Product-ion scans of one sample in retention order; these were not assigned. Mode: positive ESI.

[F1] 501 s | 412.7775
86.096 112
125.001 140
136.998 35
163.015 179
184.069 43
198.967 36
216.979 58
228.983 31
258.041 31
321.211 147
337.205 185
338.213 35
339.222 999
340.222 211
341.225 56
343.216 38
355.215 32
357.230 524
358.234 86
359.249 41

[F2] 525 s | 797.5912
146.981 155
184.074 999
185.077 81
195.008 37
504.350 84
603.535 76
604.544 46
625.517 98
626.518 53
749.506 168
750.514 45
782.565 59
786.602 158
787.606 92

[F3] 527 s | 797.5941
146.982 169
184.073 999
185.078 74
195.000 37
265.253 30
504.345 128
505.344 36
603.531 75
625.514 114
626.521 35
749.508 151
750.501 56
782.573 30
786.599 126
787.609 35
788.621 32

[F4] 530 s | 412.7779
86.097 76
125.000 79
136.937 34
163.017 110
180.957 53
181.025 47
184.076 58
321.208 100
337.208 51
339.221 999
340.227 263
341.225 50
357.232 501
358.235 46

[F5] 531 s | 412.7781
86.097 76
95.084 48
124.998 85
163.015 134
180.954 53
184.073 145
216.983 71
321.208 183
337.214 68
339.221 999
340.224 221
357.232 471
358.236 134
359.245 90

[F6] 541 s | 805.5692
86.098 77
146.981 999
164.993 82
184.073 62
265.253 46
467.253 80
504.343 89
505.351 31
603.535 419
604.539 127
625.517 749
626.521 240
627.519 41
749.508 737
750.513 243
751.512 52

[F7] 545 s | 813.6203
146.982 140
184.073 999
185.076 56
604.538 37
605.540 37
626.520 60
627.522 62
750.513 53
751.515 86
809.588 57
810.589 141
811.592 36
813.618 52

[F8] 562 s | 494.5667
104.106 51
184.073 338
242.284 39
494.567 999

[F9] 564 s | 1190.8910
146.982 79
184.073 999
185.078 80
625.518 82
626.520 31
749.511 189
750.511 68
786.601 544
787.608 267
788.604 49
808.583 749
809.588 311
810.582 63

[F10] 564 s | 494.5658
184.074 307
494.567 999

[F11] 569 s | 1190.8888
146.981 73
184.073 999
185.075 53
625.516 76
749.511 187
750.510 65
786.602 477
787.605 171
788.607 55
808.583 633
809.587 312
810.594 86

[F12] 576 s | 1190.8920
146.981 82
184.073 999
185.076 64
603.530 33
625.518 82
749.509 147
750.512 60
786.599 504
787.606 197
788.601 58
808.581 673
809.585 301
810.591 68

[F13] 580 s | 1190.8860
146.982 96
184.073 999
185.077 58
603.538 39
625.521 79
626.519 48
749.507 180
750.516 82
786.602 520
787.605 194
788.607 93
808.583 719
809.588 354
810.592 95

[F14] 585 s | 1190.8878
146.983 93
184.074 999
185.076 46
603.538 33
625.515 70
749.509 166
750.513 73
786.601 551
787.603 198
788.605 70
808.582 611
809.585 304
810.590 70

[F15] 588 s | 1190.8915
146.982 76
184.074 999
185.077 62
625.517 85
749.511 173
750.509 62
786.600 563
787.605 239
788.610 61
808.583 690
809.588 327
810.588 121

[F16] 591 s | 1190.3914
146.981 75
184.073 999
185.077 52
603.530 33
625.515 85
626.521 38
749.509 165
750.515 58
786.601 512
787.605 256
788.611 58
808.583 672
809.589 312
810.592 86

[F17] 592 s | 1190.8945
146.982 79
184.073 999
185.075 62
625.513 83
749.506 150
750.514 87
786.600 619
787.603 210
788.609 58
808.582 722
809.587 299
810.591 78
811.587 37

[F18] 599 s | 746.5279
117.090 42
184.073 98
186.123 33
233.176 42
265.252 73
308.295 999
309.297 227
339.292 68
389.255 40
447.294 66
505.335 33
577.520 116
578.526 32
602.519 70
603.535 504
604.537 203
605.549 212
606.553 47
679.457 42
737.508 31

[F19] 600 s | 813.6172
146.982 178
184.073 999
185.078 42
504.345 199
505.348 62
522.252 32
603.537 41
604.538 61
605.543 51
626.521 80
627.525 61
673.611 52
674.615 30
750.510 73
751.518 89
809.584 78
810.590 138
811.590 49
813.618 50

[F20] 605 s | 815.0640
184.073 999
185.076 77
504.345 237
505.349 51
522.250 32
603.531 44
673.612 77
812.614 130

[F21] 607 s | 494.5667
104.107 34
184.073 153
242.285 21
494.567 999

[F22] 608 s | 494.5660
90.661 21
184.074 115
494.567 999

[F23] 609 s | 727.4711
184.073 345
308.292 93
649.415 53
704.457 51
727.470 999

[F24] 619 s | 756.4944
184.073 999
185.076 37
756.490 142

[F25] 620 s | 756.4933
184.073 999
756.492 114

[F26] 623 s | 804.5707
86.097 76
117.090 41
146.981 643
164.993 53
175.132 33
184.073 999
185.076 106
265.252 33
389.253 36
447.294 59
467.252 53
504.347 34
505.331 45
603.535 279
604.539 69
621.423 35
625.517 431
626.523 132
749.509 464
750.511 127
801.618 68
802.625 34

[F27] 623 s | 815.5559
184.073 999
185.077 84
445.274 39
504.347 366
505.349 133
522.251 62
603.537 76
604.541 33
673.615 143
674.617 80
812.565 30
812.617 90
813.622 70
815.559 869

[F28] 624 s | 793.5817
117.090 39
184.074 999
185.076 321
186.077 282
187.081 59
195.003 38
603.535 39
786.598 49
789.614 67
790.610 91

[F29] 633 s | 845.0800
117.091 12
157.105 15
175.121 15
184.074 121
186.123 13
215.148 24
233.179 12
389.252 25
447.289 25
506.332 13
563.375 32
603.532 13
621.418 32
659.603 37
679.464 22
680.464 13
786.596 12
795.496 12
795.547 21
842.613 15
842.667 17
843.513 64
843.570 105
845.082 999

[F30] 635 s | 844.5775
117.091 16
157.095 11
157.122 13
184.071 49
186.126 13
215.148 13
331.202 11
389.255 15
447.297 15
504.342 13
563.372 16
603.532 12
621.420 21
659.598 21
660.607 16
679.447 23
737.490 16
842.586 13
844.580 999

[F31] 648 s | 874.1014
99.084 15
117.090 17
157.107 19
175.131 25
184.073 45
233.173 19
389.260 19
447.295 55
448.296 16
504.339 21
505.333 19
563.379 25
575.506 24
621.415 15
679.462 26
737.500 21
738.512 19
749.513 19
795.545 18
796.560 16
808.583 24
853.589 29
854.575 18
872.589 77
874.103 999

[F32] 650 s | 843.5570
87.044 51
157.117 27
184.074 94
200.121 36
203.128 25
337.277 161
338.278 72
417.243 34
475.290 37
533.329 29
591.365 46
599.499 26
600.499 29
618.514 35
619.531 26
649.415 35
707.461 41
765.503 26
820.550 25
841.081 33
841.584 49
843.554 999

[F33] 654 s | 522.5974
184.073 59
520.561 45
522.597 999

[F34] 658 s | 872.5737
87.047 19
157.122 14
184.071 31
200.121 20
258.164 13
417.248 41
475.287 35
504.347 20
533.332 34
591.374 30
592.371 12
649.415 26
707.453 38
765.496 21
766.503 11
809.581 12
823.552 17
824.552 10
849.574 16
850.065 14
870.090 30
870.598 18
872.575 999

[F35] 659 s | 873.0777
87.045 15
115.075 15
184.076 43
203.127 15
341.187 16
359.203 17
417.247 32
475.289 52
504.333 18
533.330 53
591.377 25
603.532 18
649.422 30
707.455 33
765.504 30
823.551 23
824.549 15
849.572 31
870.099 28
870.601 34
873.079 999

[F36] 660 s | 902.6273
99.081 27
117.093 16
157.120 21
184.072 17
215.148 14
233.180 24
284.000 20
305.980 47
389.249 14
447.297 30
505.331 30
563.381 19
679.468 31
737.505 35
795.529 20
853.591 25
900.148 14
902.624 999

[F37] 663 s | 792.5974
125.000 19
184.073 369
185.076 122
186.078 81
262.253 21
572.543 11
788.608 26
789.612 36
792.596 999

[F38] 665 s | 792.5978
184.073 403
185.074 74
186.079 70
187.083 12
195.004 15
262.256 17
577.517 17
788.605 21
789.608 40
790.602 29
792.596 999

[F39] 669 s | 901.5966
99.078 12
115.073 12
184.075 12
200.121 37
287.182 17
417.245 17
475.286 22
533.327 30
534.323 13
591.373 19
592.375 13
603.529 22
649.416 30
650.416 14
707.440 14
765.498 24
823.539 24
897.619 12
899.116 24
899.634 29
901.597 999

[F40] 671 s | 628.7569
313.274 48
505.341 42
625.302 46
628.758 999

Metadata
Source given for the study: food metagenome
Acquired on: maXis
Preparation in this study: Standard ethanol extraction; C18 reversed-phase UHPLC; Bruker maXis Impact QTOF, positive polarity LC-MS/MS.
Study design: Global FoodOmics survey of grain, nut, seed and legume foods, each extracted with ethanol and profiled by untargeted LC-MS/MS. The runs compare food types; no intervention is applied.
Extract: ethanol
Method: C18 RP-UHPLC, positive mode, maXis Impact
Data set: GFOP - Food - Plate11 grain nut
MassIVE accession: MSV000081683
